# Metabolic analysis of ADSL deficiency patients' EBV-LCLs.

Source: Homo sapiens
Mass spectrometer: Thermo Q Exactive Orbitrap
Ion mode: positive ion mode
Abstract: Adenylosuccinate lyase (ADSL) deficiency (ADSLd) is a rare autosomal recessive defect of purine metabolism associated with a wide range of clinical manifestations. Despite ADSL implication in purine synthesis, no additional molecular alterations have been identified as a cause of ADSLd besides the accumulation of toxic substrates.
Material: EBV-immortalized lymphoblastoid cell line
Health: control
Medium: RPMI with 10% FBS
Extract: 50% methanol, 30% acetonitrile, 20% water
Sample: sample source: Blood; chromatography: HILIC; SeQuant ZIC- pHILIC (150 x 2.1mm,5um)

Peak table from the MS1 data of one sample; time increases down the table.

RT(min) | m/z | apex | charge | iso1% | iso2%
1.54 | 428.313 | 3.1e5 | - | - | -
1.54 | 251.164 | 3.0e5 | - | - | -
1.54 | 266.173 | 2.8e5 | - | - | -
1.54 | 276.144 | 2.6e5 | - | - | -
1.54 | 302.160 | 2.6e5 | - | - | -
1.54 | 225.149 | 2.5e5 | - | - | -
1.54 | 245.186 | 2.3e5 | - | - | -
1.54 | 338.218 | 1.9e5 | - | - | -
1.56 | 183.102 | 6.3e5 | - | - | -
1.56 | 278.160 | 6.1e5 | - | - | -
1.56 | 169.086 | 6.0e5 | - | - | -
1.56 | 186.149 | 5.5e5 | - | - | -
1.56 | 516.302 | 5.1e5 | - | - | -
1.56 | 167.107 | 4.8e5 | - | - | -
1.56 | 472.275 | 4.4e5 | - | - | -
1.56 | 324.202 | 4.2e5 | - | - | -
1.56 | 230.248 | 4.1e5 | - | - | -
1.56 | 192.102 | 3.8e5 | - | - | -
1.56 | 111.080 | 3.7e5 | - | - | -
1.56 | 227.128 | 3.5e5 | - | - | -
1.56 | 304.175 | 3.4e5 | - | - | -
1.56 | 494.325 | 3.4e5 | - | - | -
1.56 | 297.217 | 2.8e5 | - | - | -
1.56 | 197.117 | 2.6e5 | - | - | -
1.56 | 165.091 | 2.5e5 | - | - | -
1.56 | 271.166 | 2.4e5 | - | - | -
1.56 | 283.154 | 2.3e5 | - | - | -
1.56 | 248.150 | 2.3e5 | - | - | -
1.56 | 179.107 | 2.1e5 | - | - | -
1.56 | 266.160 | 2.0e5 | - | - | -
1.56 | 537.167 | 1.7e5 | - | - | -
1.56 | 123.092 | 1.7e5 | - | - | -
1.58 | 371.327 | 8.6e5 | - | - | -
1.58 | 179.128 | 6.4e5 | - | - | -
1.58 | 155.107 | 5.8e5 | - | - | -
1.58 | 272.258 | 4.0e5 | - | - | -
1.58 | 230.175 | 3.8e5 | - | - | -
1.58 | 292.175 | 3.1e5 | - | - | -
1.58 | 241.144 | 2.4e5 | - | - | -
1.58 | 201.112 | 2.3e5 | - | - | -
1.58 | 468.309 | 2.0e5 | - | - | -
1.60 | 180.102 | 5.8e5 | - | - | -
1.60 | 164.074 | 2.7e5 | - | - | -
1.60 | 173.117 | 2.1e5 | - | - | -
1.63 | 240.142 | 5.5e5 | - | - | -
1.63 | 122.097 | 5.4e5 | - | - | -
1.63 | 158.118 | 5.0e5 | - | - | -
1.63 | 283.175 | 4.7e5 | - | - | -
1.63 | 198.149 | 4.1e5 | - | - | -
1.63 | 313.176 | 3.4e5 | - | - | -
1.63 | 218.139 | 2.8e5 | - | - | -
1.63 | 95.086 | 2.2e5 | - | - | -
1.65 | 190.117 | 9.0e5 | - | - | -
1.65 | 152.071 | 8.8e5 | - | - | -
1.65 | 231.124 | 8.4e5 | - | - | -
1.65 | 229.155 | 8.2e5 | - | - | -
1.65 | 225.135 | 6.1e5 | - | - | -
1.65 | 158.081 | 5.5e5 | - | - | -
1.65 | 219.113 | 5.2e5 | - | - | -
1.65 | 228.123 | 5.1e5 | - | - | -
1.65 | 261.121 | 4.6e5 | - | - | -
1.65 | 184.133 | 3.7e5 | - | - | -
1.65 | 200.128 | 3.4e5 | - | - | -
1.65 | 216.123 | 3.1e5 | - | - | -
1.65 | 198.113 | 2.4e5 | - | - | -
1.65 | 212.082 | 2.4e5 | - | - | -
1.65 | 144.066 | 2.2e5 | - | - | -
1.65 | 156.138 | 2.2e5 | - | - | -
1.65 | 210.112 | 2.2e5 | - | - | -
1.65 | 212.127 | 2.2e5 | - | - | -
1.65 | 190.098 | 2.1e5 | - | - | -
1.65 | 225.123 | 2.1e5 | - | - | -
1.65 | 288.144 | 2.0e5 | - | - | -
1.65 | 205.109 | 1.9e5 | - | - | -
1.65 | 213.124 | 1.7e5 | - | - | -
1.65 | 252.144 | 1.6e5 | - | - | -
1.65 | 214.107 | 1.4e5 | - | - | -
1.65 | 729.591 | 1.3e5 | - | - | -
1.67 | 213.113 | 6.0e5 | - | - | -
1.67 | 328.160 | 5.9e5 | - | - | -
1.67 | 174.113 | 3.1e5 | - | - | -
1.67 | 215.139 | 2.9e5 | - | - | -
1.67 | 72.044 | 2.9e5 | - | - | -
1.67 | 156.102 | 2.7e5 | - | - | -
1.67 | 246.134 | 2.6e5 | - | - | -
1.67 | 244.118 | 2.5e5 | - | - | -
1.67 | 145.097 | 2.4e5 | - | - | -
1.67 | 156.081 | 2.2e5 | - | - | -
1.67 | 206.140 | 2.1e5 | - | - | -
1.67 | 173.092 | 1.8e5 | - | - | -
1.67 | 167.082 | 1.6e5 | - | - | -
1.67 | 118.065 | 1.5e5 | - | - | -
1.69 | 139.018 | 8.5e5 | - | - | -
1.69 | 86.060 | 5.9e5 | - | - | -
1.69 | 105.074 | 3.4e5 | - | - | -
1.69 | 126.074 | 2.2e5 | - | - | -
1.71 | 246.170 | 9.3e5 | 1 | 11 | -
1.71 | 212.106 | 2.5e5 | - | - | -
1.71 | 204.087 | 1.7e5 | - | - | -
1.71 | 217.118 | 1.6e5 | - | - | -
